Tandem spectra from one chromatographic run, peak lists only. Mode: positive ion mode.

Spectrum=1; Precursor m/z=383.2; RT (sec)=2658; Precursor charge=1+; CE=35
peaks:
(191.2 | 5)
(259.1 | 29)
(271.1 | 10)
(313.2 | 4)
(315.2 | 12)
(327.2 | 100)

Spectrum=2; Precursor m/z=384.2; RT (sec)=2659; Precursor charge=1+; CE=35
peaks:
(259.1 | 11)
(260.1 | 20)
(271.2 | 5)
(272.1 | 9)
(316.2 | 15)
(327.2 | 21)
(328.1 | 100)

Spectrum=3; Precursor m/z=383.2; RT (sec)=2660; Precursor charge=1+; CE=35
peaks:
(191.1 | 5)
(259.1 | 33)
(271.1 | 11)
(315.1 | 13)
(327.2 | 100)

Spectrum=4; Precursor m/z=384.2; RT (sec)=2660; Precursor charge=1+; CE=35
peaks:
(191.1 | 5)
(259.1 | 12)
(260.1 | 19)
(271.1 | 4)
(272.1 | 9)
(314.1 | 4)
(316.2 | 16)
(327.2 | 21)
(328.1 | 100)

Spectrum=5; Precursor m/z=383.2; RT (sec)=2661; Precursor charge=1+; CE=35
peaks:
(191.1 | 6)
(205.1 | 4)
(259.1 | 35)
(271.1 | 12)
(313.3 | 5)
(315.3 | 15)
(327.2 | 100)

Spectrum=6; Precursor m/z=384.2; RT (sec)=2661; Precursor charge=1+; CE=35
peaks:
(259.1 | 14)
(260.1 | 22)
(271.2 | 4)
(272.2 | 10)
(315.2 | 4)
(316.3 | 14)
(327.2 | 21)
(328.2 | 100)

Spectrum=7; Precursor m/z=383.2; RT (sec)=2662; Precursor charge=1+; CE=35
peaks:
(191.1 | 6)
(205.2 | 4)
(259.2 | 35)
(271.2 | 12)
(313.2 | 5)
(315.2 | 15)
(327.2 | 100)

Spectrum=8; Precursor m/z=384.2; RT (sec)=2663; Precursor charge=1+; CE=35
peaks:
(259.1 | 13)
(260.2 | 21)
(271.2 | 4)
(272.2 | 9)
(314.2 | 5)
(315.3 | 5)
(316.2 | 15)
(327.2 | 21)
(328.1 | 100)

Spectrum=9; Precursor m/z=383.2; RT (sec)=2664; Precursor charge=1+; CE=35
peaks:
(191.1 | 7)
(259.1 | 32)
(271.1 | 12)
(313.2 | 4)
(315.1 | 15)
(327.2 | 100)

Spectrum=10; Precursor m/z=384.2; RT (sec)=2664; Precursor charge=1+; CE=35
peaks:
(259.1 | 14)
(260.1 | 21)
(271.2 | 5)
(272.1 | 10)
(314.2 | 5)
(316.2 | 15)
(327.2 | 21)
(328.2 | 100)

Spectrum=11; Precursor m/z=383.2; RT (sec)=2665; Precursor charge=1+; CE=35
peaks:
(191.2 | 6)
(259.1 | 32)
(271.1 | 12)
(313.2 | 5)
(315.2 | 15)
(327.2 | 100)

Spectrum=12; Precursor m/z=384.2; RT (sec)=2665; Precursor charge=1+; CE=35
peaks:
(191.1 | 5)
(259.1 | 14)
(260.2 | 24)
(271.1 | 5)
(272.1 | 11)
(314.2 | 5)
(315.3 | 5)
(316.3 | 15)
(327.3 | 27)
(328.2 | 100)

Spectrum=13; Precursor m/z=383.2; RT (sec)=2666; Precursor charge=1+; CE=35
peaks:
(191.1 | 6)
(205.2 | 4)
(259.1 | 34)
(271.2 | 12)
(313.2 | 5)
(315.3 | 16)
(327.2 | 100)

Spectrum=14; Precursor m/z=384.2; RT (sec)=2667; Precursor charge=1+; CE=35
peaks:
(259.1 | 14)
(260.1 | 22)
(271.2 | 5)
(272.1 | 10)
(314.2 | 4)
(315.2 | 4)
(316.2 | 15)
(327.2 | 22)
(328.2 | 100)

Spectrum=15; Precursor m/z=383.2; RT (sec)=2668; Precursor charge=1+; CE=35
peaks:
(191.1 | 5)
(259.1 | 31)
(271.2 | 12)
(313.3 | 5)
(315.3 | 14)
(327.2 | 100)

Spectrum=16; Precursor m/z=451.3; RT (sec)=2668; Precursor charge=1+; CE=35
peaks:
(257.1 | 19)
(259.2 | 9)
(271.1 | 20)
(325.2 | 12)
(327.1 | 100)
(339.1 | 13)
(381.2 | 11)
(383.3 | 39)
(395.2 | 68)

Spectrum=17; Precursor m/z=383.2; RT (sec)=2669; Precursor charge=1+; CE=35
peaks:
(191.2 | 6)
(259.1 | 32)
(271.2 | 11)
(315.2 | 14)
(327.1 | 100)

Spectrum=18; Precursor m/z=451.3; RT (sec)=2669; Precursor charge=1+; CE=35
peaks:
(257.1 | 17)
(259.2 | 8)
(271.2 | 20)
(325.2 | 13)
(327.2 | 100)
(339.2 | 11)
(381.2 | 11)
(383.2 | 41)
(395.2 | 65)

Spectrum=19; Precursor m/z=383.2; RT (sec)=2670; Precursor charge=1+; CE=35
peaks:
(191.1 | 5)
(259.1 | 30)
(271.2 | 11)
(313.1 | 4)
(315.2 | 13)
(327.1 | 100)

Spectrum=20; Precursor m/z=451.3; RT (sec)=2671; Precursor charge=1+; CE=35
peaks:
(257.1 | 17)
(259.2 | 8)
(271.2 | 18)
(325.2 | 11)
(327.2 | 100)
(339.3 | 12)
(381.2 | 11)
(383.2 | 41)
(395.2 | 64)

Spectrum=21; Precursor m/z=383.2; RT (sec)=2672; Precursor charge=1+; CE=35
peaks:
(191.1 | 5)
(259.1 | 26)
(271.1 | 10)
(315.2 | 12)
(327.2 | 100)

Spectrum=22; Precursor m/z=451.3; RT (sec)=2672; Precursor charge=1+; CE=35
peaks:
(257.1 | 17)
(259.1 | 9)
(271.1 | 20)
(325.2 | 12)
(327.2 | 100)
(339.1 | 12)
(381.2 | 11)
(383.2 | 44)
(395.2 | 67)

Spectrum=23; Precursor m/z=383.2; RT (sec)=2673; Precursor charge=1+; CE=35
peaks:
(191.1 | 6)
(259.1 | 24)
(271.2 | 10)
(315.2 | 12)
(327.2 | 100)

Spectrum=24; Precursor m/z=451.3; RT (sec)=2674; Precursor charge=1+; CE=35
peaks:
(257.1 | 16)
(259.2 | 9)
(271.1 | 19)
(325.2 | 12)
(327.2 | 100)
(339.2 | 12)
(381.2 | 12)
(383.1 | 41)
(395.2 | 69)

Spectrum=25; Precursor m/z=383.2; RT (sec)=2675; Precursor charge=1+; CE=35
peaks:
(191.1 | 5)
(259.2 | 23)
(271.1 | 11)
(315.2 | 11)
(327.2 | 100)

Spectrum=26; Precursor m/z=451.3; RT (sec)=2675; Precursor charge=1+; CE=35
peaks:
(257.1 | 16)
(259.1 | 9)
(271.1 | 18)
(325.1 | 11)
(327.2 | 100)
(339.2 | 12)
(381.2 | 11)
(383.2 | 44)
(395.2 | 72)

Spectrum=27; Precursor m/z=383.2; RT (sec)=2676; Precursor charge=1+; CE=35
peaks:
(191.1 | 5)
(259.2 | 23)
(271.1 | 11)
(315.3 | 11)
(327.2 | 100)

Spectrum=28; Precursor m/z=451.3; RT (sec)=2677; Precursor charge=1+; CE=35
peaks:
(257.2 | 17)
(259.2 | 9)
(271.2 | 21)
(325.2 | 12)
(327.2 | 100)
(339.2 | 15)
(381.2 | 11)
(383.1 | 43)
(395.2 | 76)

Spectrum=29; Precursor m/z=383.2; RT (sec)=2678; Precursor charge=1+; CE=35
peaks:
(191.2 | 5)
(259.1 | 21)
(271.1 | 10)
(315.2 | 11)
(327.2 | 100)

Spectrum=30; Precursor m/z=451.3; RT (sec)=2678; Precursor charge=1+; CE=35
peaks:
(257.2 | 11)
(259.1 | 7)
(271.1 | 18)
(283.2 | 5)
(325.2 | 13)
(327.2 | 87)
(339.3 | 21)
(381.1 | 13)
(383.1 | 37)
(395.2 | 100)

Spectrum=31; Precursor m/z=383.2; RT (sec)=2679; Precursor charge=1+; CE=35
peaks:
(191.2 | 5)
(259.1 | 19)
(271.1 | 10)
(315.3 | 11)
(327.2 | 100)

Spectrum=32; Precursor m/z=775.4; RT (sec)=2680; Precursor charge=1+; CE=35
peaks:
(453.3 | 6)
(465.2 | 96)
(551.3 | 100)
(663.3 | 5)
(677.4 | 11)

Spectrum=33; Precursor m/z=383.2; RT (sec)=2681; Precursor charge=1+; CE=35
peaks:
(191.2 | 5)
(259.1 | 19)
(271.1 | 10)
(315.2 | 12)
(327.1 | 100)

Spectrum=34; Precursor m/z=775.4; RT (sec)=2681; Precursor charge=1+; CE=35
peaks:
(453.3 | 7)
(465.3 | 84)
(551.3 | 100)
(663.4 | 5)
(677.4 | 9)

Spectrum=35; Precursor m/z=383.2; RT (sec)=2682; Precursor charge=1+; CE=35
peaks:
(191.1 | 5)
(259.1 | 16)
(271.1 | 10)
(315.2 | 12)
(327.2 | 100)

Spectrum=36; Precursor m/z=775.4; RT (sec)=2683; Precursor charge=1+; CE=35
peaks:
(453.3 | 7)
(465.2 | 77)
(551.3 | 100)
(663.4 | 4)
(677.3 | 8)

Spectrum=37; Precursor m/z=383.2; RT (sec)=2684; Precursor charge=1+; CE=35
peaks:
(191.2 | 5)
(259.2 | 16)
(271.1 | 11)
(315.2 | 10)
(327.2 | 100)

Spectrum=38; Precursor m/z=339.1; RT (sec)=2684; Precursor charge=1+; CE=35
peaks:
(283.1 | 100)

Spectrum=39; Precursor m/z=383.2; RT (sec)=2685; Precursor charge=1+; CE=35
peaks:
(191.2 | 5)
(259.1 | 17)
(271.1 | 11)
(315.2 | 11)
(327.2 | 100)

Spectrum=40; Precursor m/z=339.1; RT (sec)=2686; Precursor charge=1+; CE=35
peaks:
(283.1 | 100)

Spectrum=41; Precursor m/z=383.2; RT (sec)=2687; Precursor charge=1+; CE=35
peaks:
(191.2 | 4)
(259.1 | 15)
(271.1 | 10)
(315.2 | 12)
(327.2 | 100)

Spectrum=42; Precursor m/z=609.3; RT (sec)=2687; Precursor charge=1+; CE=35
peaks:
(195.1 | 14)
(236.2 | 7)
(365.2 | 15)
(368.2 | 12)
(397.3 | 99)
(436.3 | 15)
(448.2 | 100)
(577.3 | 26)

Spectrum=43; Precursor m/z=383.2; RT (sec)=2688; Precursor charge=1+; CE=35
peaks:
(191.1 | 5)
(259.1 | 15)
(271.1 | 11)
(315.2 | 11)
(327.2 | 100)

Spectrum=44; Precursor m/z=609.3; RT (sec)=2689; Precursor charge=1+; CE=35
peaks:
(195.1 | 15)
(236.2 | 8)
(365.2 | 14)
(368.2 | 12)
(397.2 | 98)
(436.2 | 12)
(448.2 | 100)
(577.3 | 26)

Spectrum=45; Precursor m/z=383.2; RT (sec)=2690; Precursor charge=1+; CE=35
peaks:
(191.2 | 5)
(259.1 | 14)
(271.1 | 11)
(315.2 | 11)
(327.2 | 100)

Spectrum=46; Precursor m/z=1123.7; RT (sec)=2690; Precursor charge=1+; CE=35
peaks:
(994.6 | 8)
(1065.6 | 100)
(1095.6 | 4)
(1105.7 | 24)

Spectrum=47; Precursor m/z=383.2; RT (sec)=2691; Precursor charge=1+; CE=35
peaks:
(191.2 | 4)
(259.1 | 16)
(271.2 | 10)
(315.2 | 11)
(327.2 | 100)

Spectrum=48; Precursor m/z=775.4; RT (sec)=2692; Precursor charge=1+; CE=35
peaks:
(453.3 | 13)
(465.3 | 95)
(551.3 | 100)
(663.4 | 4)
(677.4 | 16)

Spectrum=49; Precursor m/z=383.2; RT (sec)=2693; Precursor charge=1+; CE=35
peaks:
(191.2 | 5)
(259.1 | 14)
(271.2 | 10)
(315.3 | 11)
(327.2 | 100)

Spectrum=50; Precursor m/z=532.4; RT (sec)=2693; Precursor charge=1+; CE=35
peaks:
(353.3 | 27)
(371.2 | 46)
(396.3 | 27)
(407.5 | 30)
(410.2 | 29)
(433.4 | 37)
(447.3 | 44)
(461.4 | 37)
(473.2 | 42)
(475.3 | 29)
(476.2 | 100)
(490.3 | 39)
(496.6 | 38)
(504.2 | 49)
(505.3 | 89)
(514.5 | 63)
(515.3 | 72)
(517.2 | 45)

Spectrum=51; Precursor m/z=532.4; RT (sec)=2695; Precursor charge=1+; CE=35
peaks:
(163.3 | 29)
(248.2 | 31)
(321.3 | 40)
(339.9 | 44)
(350.6 | 27)
(428.4 | 32)
(447.3 | 100)
(459.3 | 34)
(460.6 | 33)
(461.4 | 85)
(473.2 | 45)
(476.1 | 79)
(477.2 | 43)
(487.4 | 30)
(497.1 | 34)
(505.3 | 84)
(514.6 | 97)
(515.5 | 31)

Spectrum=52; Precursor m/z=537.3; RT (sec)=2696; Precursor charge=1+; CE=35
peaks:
(185.1 | 20)
(203.2 | 86)
(259.1 | 100)
(375.3 | 51)
(429.2 | 7)
(481.3 | 13)
(519.3 | 9)

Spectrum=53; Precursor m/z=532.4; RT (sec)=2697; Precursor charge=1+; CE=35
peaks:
(283.1 | 45)
(395.1 | 34)
(401.2 | 36)
(412.4 | 32)
(414.1 | 36)
(419.3 | 42)
(431.3 | 32)
(472.2 | 51)
(476.5 | 81)
(477.4 | 49)
(487.2 | 50)
(488.3 | 43)
(489.4 | 100)
(490.3 | 47)
(497.4 | 63)
(514.2 | 58)
(515.3 | 95)
(532.3 | 41)

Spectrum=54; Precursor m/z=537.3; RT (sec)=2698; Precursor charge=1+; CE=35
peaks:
(185.1 | 28)
(203.1 | 79)
(259.2 | 100)
(357.4 | 7)
(375.3 | 77)
(376.2 | 6)
(481.4 | 9)
(519.3 | 9)

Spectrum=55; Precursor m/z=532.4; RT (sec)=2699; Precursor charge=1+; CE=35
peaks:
(279.4 | 25)
(289.1 | 19)
(349.3 | 26)
(432.6 | 19)
(447.1 | 61)
(449.3 | 19)
(459.1 | 49)
(460.4 | 21)
(473.2 | 32)
(475.2 | 31)
(476.3 | 78)
(477.3 | 30)
(489.1 | 19)
(490.5 | 26)
(504.8 | 100)
(505.5 | 80)
(514.3 | 95)
(518.2 | 38)

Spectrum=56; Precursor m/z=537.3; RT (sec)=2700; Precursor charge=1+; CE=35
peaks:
(185.1 | 31)
(203.1 | 73)
(259.2 | 100)
(277.3 | 7)
(357.3 | 5)
(375.3 | 51)
(481.4 | 15)
(519.4 | 13)

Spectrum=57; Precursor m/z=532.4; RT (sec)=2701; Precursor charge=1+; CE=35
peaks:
(350.2 | 20)
(368.7 | 20)
(419.5 | 21)
(426.2 | 20)
(433.5 | 22)
(440.5 | 28)
(447.3 | 23)
(459.3 | 23)
(460.3 | 40)
(461.4 | 33)
(473.4 | 21)
(476.3 | 64)
(477.2 | 97)
(488.2 | 20)
(490.5 | 29)
(504.9 | 77)
(514.2 | 100)
(515.3 | 20)

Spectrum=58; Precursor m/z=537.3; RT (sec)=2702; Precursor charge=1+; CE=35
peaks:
(185.1 | 33)
(203.1 | 100)
(259.1 | 91)
(375.3 | 80)
(429.4 | 8)
(481.3 | 11)
(509.6 | 8)
(519.2 | 15)

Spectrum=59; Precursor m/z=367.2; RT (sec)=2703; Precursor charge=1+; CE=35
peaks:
(243.2 | 8)
(255.2 | 8)
(299.2 | 16)
(311.1 | 100)

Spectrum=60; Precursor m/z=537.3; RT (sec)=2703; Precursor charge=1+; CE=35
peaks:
(185.1 | 21)
(203.2 | 75)
(259.2 | 100)
(357.2 | 9)
(375.2 | 75)
(429.4 | 5)
(481.3 | 19)
(519.4 | 13)

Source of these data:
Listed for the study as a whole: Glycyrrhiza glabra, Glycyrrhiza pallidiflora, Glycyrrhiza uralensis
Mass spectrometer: LTQ-FT (Thermo Fisher Scientific)
Run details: tissue: leaf; organism: Glycyrrhiza uralensis; isolate: KDRI2022_SE34_GU0001
Title: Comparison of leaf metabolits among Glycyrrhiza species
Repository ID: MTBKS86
